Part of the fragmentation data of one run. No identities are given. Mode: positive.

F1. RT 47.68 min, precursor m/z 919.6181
WEAK, ≤ 15 %: [799.6472	832.8068	677.5762	659.6667	733.6796	362.1407	859.9510	903.1591	639.3948	579.4405	468.5642	847.4153	836.1144	884.8542	564.4791	857.7812	603.2854	747.8434	749.6943]
MEDIUM, 15–50 %: [901.7852	219.1973]
STRONG, > 50 %: [624.5088]

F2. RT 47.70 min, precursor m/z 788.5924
WEAK, ≤ 15 %: [730.5676	770.6136	616.6678]
MEDIUM, 15–50 %: [647.5847	183.9959]
STRONG, > 50 %: [603.5967]

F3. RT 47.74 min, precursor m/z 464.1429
WEAK, ≤ 15 %: [360.0268	341.0214	151.0415	342.0122	167.0546	170.8808	453.4667	211.9783	225.0408	361.9981	184.9513]
MEDIUM, 15–50 %: [149.0445	359.0295	431.0864]
STRONG, > 50 %: [361.0257	343.0152]

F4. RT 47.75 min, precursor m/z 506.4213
WEAK, ≤ 15 %: [155.1425	387.1740	123.0793	482.0631	341.8867	239.7866	360.3536]
STRONG, > 50 %: [149.0231]

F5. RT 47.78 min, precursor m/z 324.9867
WEAK, ≤ 15 %: [289.2440	308.2192	151.1768	306.2221	278.2574	193.1635	259.2237	123.0939	279.9856	209.0971	212.1784	265.1551	241.0849	109.1401	229.0934	233.2021	138.0362	95.0072	159.1039]
MEDIUM, 15–50 %: [267.1106	279.2024]
STRONG, > 50 %: [307.2613]

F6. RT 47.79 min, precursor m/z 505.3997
WEAK, ≤ 15 %: [281.1284	282.1851	447.8084	461.1766	417.1293	363.3956	469.4001	221.1609	388.1224	364.3823	283.1736	419.4066	470.3428	375.4002	204.1202	427.4177]
MEDIUM, 15–50 %: [488.3709	459.3574	489.2491	445.4025]
STRONG, > 50 %: [487.4744	460.3235]

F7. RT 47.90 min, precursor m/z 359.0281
WEAK, ≤ 15 %: [269.2150	271.2983	206.0446	301.2868	331.3655	213.0982	275.1070	350.4159	115.1395	285.2662	314.9415	219.1344	153.1957	327.1956]
MEDIUM, 15–50 %: [342.2107	317.1271	313.2736	247.1088	229.2837	299.1481]
STRONG, > 50 %: [314.1655	341.3080]

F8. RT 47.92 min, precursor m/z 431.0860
WEAK, ≤ 15 %: [343.6591	361.0783	320.9087]
MEDIUM, 15–50 %: [342.0186	341.0037]
STRONG, > 50 %: [342.9730]

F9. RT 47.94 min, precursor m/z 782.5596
WEAK, ≤ 15 %: [422.2285	185.9385	564.4043	723.6239	764.6165	565.5915	641.6365]
MEDIUM, 15–50 %: [184.9487]
STRONG, > 50 %: [184.0025]

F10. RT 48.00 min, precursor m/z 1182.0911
WEAK, ≤ 15 %: [1164.1245	1123.9872	1162.6338]
MEDIUM, 15–50 %: [573.0984	673.0937]
STRONG, > 50 %: [1165.1426	601.1050	701.0654]

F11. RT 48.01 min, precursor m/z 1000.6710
MEDIUM, 15–50 %: [915.5801	984.1847	918.6454	737.5994	637.5283	741.4387	855.5989	752.6079	913.5315	845.6932	671.5402	940.5013	468.2794	312.1100	826.6165	289.1863	932.7570	924.7838	854.6200	740.4209	714.6062]
STRONG, > 50 %: [982.6217]

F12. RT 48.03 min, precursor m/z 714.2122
WEAK, ≤ 15 %: [373.1218	696.5284	506.8966	267.0381	573.5830	548.8883	531.5631	695.5367	669.4580	668.5820]
MEDIUM, 15–50 %: [655.4233]
STRONG, > 50 %: [371.0668	355.0842]

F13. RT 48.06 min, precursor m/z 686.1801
WEAK, ≤ 15 %: [225.0426	359.0264	266.9991	341.0075	429.0864	357.0694	361.0246	149.0440	371.0984	214.7499	224.9912	431.0899	221.0871	536.3734	305.0270	274.2484	158.1364]
MEDIUM, 15–50 %: [285.0098	299.0620	281.0507	223.0630]
STRONG, > 50 %: [355.0695]

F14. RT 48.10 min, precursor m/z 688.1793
WEAK, ≤ 15 %: [671.2864	373.6773	375.0151	670.5594	267.0053	669.8812	431.1504	429.0905]
MEDIUM, 15–50 %: [372.0936	355.0256	547.4930	356.0721]
STRONG, > 50 %: [373.0535	371.0877	357.0571]

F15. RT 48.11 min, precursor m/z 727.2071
WEAK, ≤ 15 %: [629.6568	543.4476	184.0017	544.4515	709.4872	708.5958	664.6006	681.4811	669.4050	586.5708	691.8081	663.5782	633.4666	666.6842	646.5961	607.6484	339.3740	398.2634	628.6622]
MEDIUM, 15–50 %: [682.5249]
STRONG, > 50 %: [667.5093	668.4604]

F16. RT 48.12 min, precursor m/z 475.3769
WEAK, ≤ 15 %: [419.2980	148.9356	430.3775	339.3029	412.2016	458.2676	315.9833	401.1437	167.0506	415.2961]
MEDIUM, 15–50 %: [155.0973	321.1753	169.0426	99.0672	335.2422	113.0478	457.2582]
STRONG, > 50 %: [289.1200	141.1005	303.0861	307.1472	317.1097]

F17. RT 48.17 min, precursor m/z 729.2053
WEAK, ≤ 15 %: [670.5895	184.9421	545.5541	710.7146	712.4072	685.5074	489.8770	564.0583	671.6448	597.6865	707.7878	641.6059	655.3784	668.4880	684.5349	609.3978	467.2660	563.0308	631.6818]
MEDIUM, 15–50 %: [711.5558	669.6101]
STRONG, > 50 %: [183.9767]

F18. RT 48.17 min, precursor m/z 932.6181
WEAK, ≤ 15 %: [287.9933	305.0012	268.9785]
STRONG, > 50 %: [286.9901]

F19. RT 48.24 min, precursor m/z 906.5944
WEAK, ≤ 15 %: [844.7354	647.6798	609.1840	502.9390	846.5685	752.7007	632.6425	861.7894	825.6726	325.0750]
MEDIUM, 15–50 %: [355.0395	889.5035	819.6117	848.7528	341.0842	430.2177	843.8445	821.7240	287.0522]
STRONG, > 50 %: [429.0811	601.6251	888.5992]

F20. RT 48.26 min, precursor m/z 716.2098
WEAK, ≤ 15 %: [575.2023	657.6335	429.1049	356.0585	667.2892	681.2795	575.8802	576.5570	431.0414	487.3706	445.2184	268.0341	447.3035	373.8551	446.1080]
MEDIUM, 15–50 %: [371.1298	357.1132	372.1753	355.0824	184.1088	698.4633]
STRONG, > 50 %: [373.1434]

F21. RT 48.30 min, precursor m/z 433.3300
WEAK, ≤ 15 %: [148.9961	415.3071	342.9749	318.9058	344.0612	210.9117	388.2587	416.3033	208.9691	414.4341	373.3293]
MEDIUM, 15–50 %: [320.8961	322.9163	307.1410	85.1213	345.0246	293.1378	99.0885]
STRONG, > 50 %: [275.0730	289.0481	127.0535	141.0648]

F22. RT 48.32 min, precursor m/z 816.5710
WEAK, ≤ 15 %: [798.7904	647.5635	630.6116	799.6165	757.6737	185.0346	546.3975	599.6031	629.7061	758.6619	756.7078	780.5070]
MEDIUM, 15–50 %: [183.9548]
STRONG, > 50 %: [631.5835]

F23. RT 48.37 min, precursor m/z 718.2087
WEAK, ≤ 15 %: [356.0790	375.2031	372.1733	374.2047	371.1920	358.0769	447.2011	431.0305	359.1139	654.8391	619.6062	556.6475	620.6239	655.6189	669.3124	583.4830	653.0709	593.6171]
MEDIUM, 15–50 %: [357.0762	373.1642	700.5819]
STRONG, > 50 %: [184.0352]

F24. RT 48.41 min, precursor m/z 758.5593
WEAK, ≤ 15 %: [503.1079	281.0143	186.0694	429.1147	758.5548	740.7540]
MEDIUM, 15–50 %: [185.0405]
STRONG, > 50 %: [184.0173]

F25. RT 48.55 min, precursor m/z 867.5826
WEAK, ≤ 15 %: [780.5233	594.5981	566.3828	563.6978	766.4805	623.6643	850.4670	652.6391	804.9355	769.8706	593.5673	476.2497	831.5990	821.8583]
MEDIUM, 15–50 %: [849.4465	782.5787	604.6903	804.1304	809.6475	807.5970	786.8361]
STRONG, > 50 %: [682.6980]

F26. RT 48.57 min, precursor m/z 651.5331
WEAK, ≤ 15 %: [169.0047	595.3851	201.1296	199.1501	606.6075	223.0691	183.1395	173.0278	157.0480	293.1713	195.1280	171.0844	180.9767	325.1765	211.1667	213.1425	209.0573]
MEDIUM, 15–50 %: [633.5316	367.2598	185.0867]
STRONG, > 50 %: [341.2713	651.5245]

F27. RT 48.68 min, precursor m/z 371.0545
WEAK, ≤ 15 %: [310.9966	329.0071	268.9496	371.0541	355.0695	285.0094	353.0435	159.0148	192.8970	118.9835]
MEDIUM, 15–50 %: [116.9679]
STRONG, > 50 %: [195.0357]

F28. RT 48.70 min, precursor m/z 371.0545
WEAK, ≤ 15 %: [259.1378	353.1724	194.9888	128.9656	241.1183	294.9851	147.0679	311.0939	268.7230	355.9182	325.3054]
MEDIUM, 15–50 %: [328.9628]
STRONG, > 50 %: [355.0387]

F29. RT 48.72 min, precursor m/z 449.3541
WEAK, ≤ 15 %: [389.3307	404.3368	149.0108	288.2563	151.0906	307.2075	393.2915	386.3734	430.5085	392.2928]
MEDIUM, 15–50 %: [309.1916	289.2004	431.3730	308.1703	85.0975	433.2267	99.1156	143.1358]
STRONG, > 50 %: [290.1738	291.1610	141.0696	142.0932]

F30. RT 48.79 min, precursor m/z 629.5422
WEAK, ≤ 15 %: [611.4303	271.2469	289.2794	270.2228	267.2007	612.4285	555.5564	327.2290	203.2446	373.1002	269.2933	397.2731	163.1570	584.4689	374.1353	571.4083	201.2035	175.1136]
MEDIUM, 15–50 %: [341.2863	345.2702]
STRONG, > 50 %: [342.3061	343.2975]

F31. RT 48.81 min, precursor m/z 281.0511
WEAK, ≤ 15 %: [235.1580	123.0426	239.1824	207.0729	264.1865	262.2578	169.1753	223.1691	111.1360	205.9850	211.2068	185.1382	171.1718	236.2000	163.1009	165.1669	153.1188	220.1652	179.2169]
MEDIUM, 15–50 %: [221.2237	245.1317]
STRONG, > 50 %: [263.1354]

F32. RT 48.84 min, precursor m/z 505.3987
WEAK, ≤ 15 %: [283.0610	461.1085	416.1804	123.0334	470.3464	469.5606	335.9434	477.3615	199.0091	424.2669]
MEDIUM, 15–50 %: [489.1533	447.3967	281.0801	417.5001	431.2696	486.8645	496.9435	448.3365	184.9116]
STRONG, > 50 %: [460.2185	487.5609	488.3736]

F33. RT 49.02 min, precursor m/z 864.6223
WEAK, ≤ 15 %: [763.6827	681.5992	832.5974	591.6299	782.7686	524.5051	819.6906	560.4264	801.0496	580.2798	564.1501	753.1908]
MEDIUM, 15–50 %: [563.0471	846.7172	801.7629	805.4728	804.6329	184.0486	806.7440	355.0480]
STRONG, > 50 %: [779.5096	679.5869]

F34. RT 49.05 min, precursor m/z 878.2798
WEAK, ≤ 15 %: [577.1939	341.0459	519.1530	266.9602	860.5413	791.4769	297.1006	819.5790	222.9622	818.5657	355.7913	221.1022	207.0450	593.1125	576.2672]
MEDIUM, 15–50 %: [445.1168	503.0614	371.0908	429.0249	280.9835]
STRONG, > 50 %: [355.0377	815.1406]

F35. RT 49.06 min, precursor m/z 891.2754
MEDIUM, 15–50 %: [830.6827	780.5652	827.8052	809.7549	749.5123	282.1371	833.5432	625.6227	573.5266	803.7627	709.6180	738.7662	606.5103	607.2576]
STRONG, > 50 %: [706.7653	804.6342	872.9279	873.6826	628.5176	831.6228	587.4561	753.1990]

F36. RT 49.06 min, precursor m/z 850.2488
WEAK, ≤ 15 %: [429.0655	503.0785	577.1088	281.0071	519.0919	341.0161	297.0229	266.9354	593.0480	221.9337	799.0542	813.2039]
MEDIUM, 15–50 %: [445.0790	371.0434]
STRONG, > 50 %: [815.0801	355.0163]

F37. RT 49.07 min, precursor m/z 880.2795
WEAK, ≤ 15 %: [503.1321	373.1976	430.1379	282.0657	429.1306	579.1133	266.9833	578.2466]
MEDIUM, 15–50 %: [356.0437	445.1214	281.0986	447.1085	370.9994	431.1106	505.1609	446.2526	793.5785	340.9766	504.1183]
STRONG, > 50 %: [817.0382	355.0554	357.0381]

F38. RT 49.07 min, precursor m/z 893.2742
MEDIUM, 15–50 %: [728.2671	522.2838	829.7944	860.7529	609.2471	819.8491	623.6516	361.1037	856.5542	805.2933	837.4088	627.5421	845.6543	729.9694	637.3071	533.2354	784.9142	605.7411	565.2883]
STRONG, > 50 %: [875.6270	753.6117	834.6309]

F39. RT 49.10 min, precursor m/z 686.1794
WEAK, ≤ 15 %: [359.0278	341.0173	297.0820	184.0730	371.1006	149.0445	266.9988]
MEDIUM, 15–50 %: [299.0614	281.0508	285.0092	225.0425	429.0876]
STRONG, > 50 %: [355.0693	223.0631]

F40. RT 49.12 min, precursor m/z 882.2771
WEAK, ≤ 15 %: [372.1729	433.2143	507.2302	432.1508]
MEDIUM, 15–50 %: [356.2043	447.2243	431.1829	373.1111	818.6255	358.1797	795.6313	283.1367	359.0503	505.2121	506.2403	794.6619	449.2557	579.2459	281.1364]
STRONG, > 50 %: [819.3450	357.0817	355.1780]

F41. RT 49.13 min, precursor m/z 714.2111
WEAK, ≤ 15 %: [429.0760	280.9838	266.9218	445.1471	372.9981	696.4318	655.4720	447.0176	223.0086	297.0201]
STRONG, > 50 %: [355.0039	371.0619	573.5102]

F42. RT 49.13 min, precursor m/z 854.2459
WEAK, ≤ 15 %: [356.1024	355.1098	431.1681	447.1682	358.0711	505.1636	373.1101	359.1226	794.5929	507.2302	581.1617	579.1349	448.1255	432.1047	817.2893	283.1180	446.2980	281.0385	371.1235	184.0406]
MEDIUM, 15–50 %: [357.0865]
STRONG, > 50 %: [819.0917]

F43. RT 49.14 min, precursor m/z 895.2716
MEDIUM, 15–50 %: [859.3842	754.5321	862.5859	590.1238	621.5375	371.9737	526.4055	741.5739	876.6506	836.5800	711.5110	660.5272	355.1341	813.7052	341.1749	802.4026	669.5721]
STRONG, > 50 %: [651.5573	710.4808	835.8500	810.6011	877.6278]

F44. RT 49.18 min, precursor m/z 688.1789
WEAK, ≤ 15 %: [431.0876	287.0065	361.0239	359.0295	343.0145	286.0103	429.0922	227.0382]
MEDIUM, 15–50 %: [356.0698	281.0506	301.0582	283.0483	225.0536	300.0617	224.0636	285.0094	184.0732	282.0508]
STRONG, > 50 %: [357.0671	223.0632	355.0696	299.0611]

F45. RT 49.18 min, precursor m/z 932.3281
WEAK, ≤ 15 %: [184.0716	544.6326	635.6503	262.3199	744.1170	849.4117	259.2568	135.9605	278.3027	626.4648	818.0403	225.2613	732.7404	352.7811	213.9135	562.0378	129.1150	418.0927	330.0477	375.1840]
MEDIUM, 15–50 %: [287.9928]
STRONG, > 50 %: [286.9901]

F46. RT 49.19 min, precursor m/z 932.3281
WEAK, ≤ 15 %: [667.5848	690.7762	287.9273	828.5592	872.7476	680.2391	896.5608	690.0822	670.1381	269.1860	915.7472	913.9928	605.1359	760.8013	799.6372	649.6096	847.7476	733.5553	669.2397]
MEDIUM, 15–50 %: [914.8328]
STRONG, > 50 %: [627.6804	286.9217]

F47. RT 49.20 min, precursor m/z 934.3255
WEAK, ≤ 15 %: [650.5347	502.3404	846.4308	828.2838	825.7423	752.5854	874.6274	692.9849	503.3828	598.6406	889.6375	709.6090	816.5236	772.6270	750.8574	675.6470	268.9852]
MEDIUM, 15–50 %: [916.5571	287.9679]
STRONG, > 50 %: [287.0122	629.6987	674.6588]

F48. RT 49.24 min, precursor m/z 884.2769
WEAK, ≤ 15 %: [505.0929	865.8442	802.5950	449.1170	866.7484	431.1527	796.5834	433.0282	783.5129	506.3935	268.9915	447.1574]
MEDIUM, 15–50 %: [359.0959	357.0604	358.0836	627.6466	797.6053	356.1178	448.2395	507.2281	360.0154]
STRONG, > 50 %: [821.1151]

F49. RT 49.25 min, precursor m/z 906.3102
WEAK, ≤ 15 %: [645.7125	846.7449	889.7483	281.0751	872.8820	846.0442	726.6084	721.5092	803.5444	644.8718	605.4736	647.3061	818.7915	810.8959	624.7200]
MEDIUM, 15–50 %: [888.7659	429.0519	887.8232	341.0771	354.9983	848.6344]
STRONG, > 50 %: [627.5825]

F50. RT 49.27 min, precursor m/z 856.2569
WEAK, ≤ 15 %: [95.1340	124.9997	95.0229]
STRONG, > 50 %: [184.0730]

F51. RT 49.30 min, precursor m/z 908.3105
MEDIUM, 15–50 %: [603.5211	725.6478	354.9966	647.5830	848.7010	429.1617	847.6848	627.5708	325.1217	872.8091	629.6671	430.1705	445.1753	849.6118	831.4716	648.6273]
STRONG, > 50 %: [890.6647	832.5632	889.7157	726.7850	850.6383	628.6074]

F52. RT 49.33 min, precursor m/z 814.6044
WEAK, ≤ 15 %: [544.4210	628.6254	796.7842	184.0176	627.5851	782.6796	755.3240	608.5298	674.6036	796.1112	716.3604	207.0066]
MEDIUM, 15–50 %: [756.6128]
STRONG, > 50 %: [629.5663	673.5596]

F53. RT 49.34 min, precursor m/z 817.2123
WEAK, ≤ 15 %: [645.3971	780.7592	357.1160	185.0461	518.2214	741.1001	759.6497	573.7288	758.5717	545.4885]
MEDIUM, 15–50 %: [675.5521	757.5862	631.7057	676.6177	756.9371	355.0747	356.1819	674.7062]
STRONG, > 50 %: [184.0558	632.6810	799.8197	798.6650]

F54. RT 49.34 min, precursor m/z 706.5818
WEAK, ≤ 15 %: [186.0775	124.9998]
MEDIUM, 15–50 %: [185.0767]
STRONG, > 50 %: [184.0730]

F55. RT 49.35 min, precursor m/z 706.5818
WEAK, ≤ 15 %: [186.9755]
MEDIUM, 15–50 %: [184.9854	185.9734	688.5994]
STRONG, > 50 %: [183.9878]

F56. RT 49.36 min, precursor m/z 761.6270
WEAK, ≤ 15 %: [702.6493	576.6584	725.7599	744.5814	505.2420	638.6366	523.3634	719.4365	622.0534	701.7047	619.6462	506.1500	726.7411	283.1533	717.7053	578.5400	637.6649]
MEDIUM, 15–50 %: [743.5370	185.0678]
STRONG, > 50 %: [184.0287	718.5221	620.5597]

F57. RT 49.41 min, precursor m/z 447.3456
WEAK, ≤ 15 %: [148.9264	429.3163]
MEDIUM, 15–50 %: [307.1475	431.0862	99.0567]
STRONG, > 50 %: [289.0659	141.0480]

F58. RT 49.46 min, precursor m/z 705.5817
WEAK, ≤ 15 %: [186.0775	124.9998]
MEDIUM, 15–50 %: [185.0768]
STRONG, > 50 %: [184.0731]

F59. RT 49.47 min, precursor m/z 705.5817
WEAK, ≤ 15 %: [185.9966]
MEDIUM, 15–50 %: [185.0016	687.5861]
STRONG, > 50 %: [184.0169]

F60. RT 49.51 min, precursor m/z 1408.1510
WEAK, ≤ 15 %: [718.7028	686.6840	719.7196]
MEDIUM, 15–50 %: [705.6111	888.6743	886.6779]
STRONG, > 50 %: [704.6256	887.6893	703.5933]

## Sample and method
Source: Mus musculus
Mass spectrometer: LTQ Orbitrap Velos Pro
This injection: material: lung; method: lipidomics LC-MS/MS positive mode, LTQ Orbitrap Velos Pro; time: 2 days
Data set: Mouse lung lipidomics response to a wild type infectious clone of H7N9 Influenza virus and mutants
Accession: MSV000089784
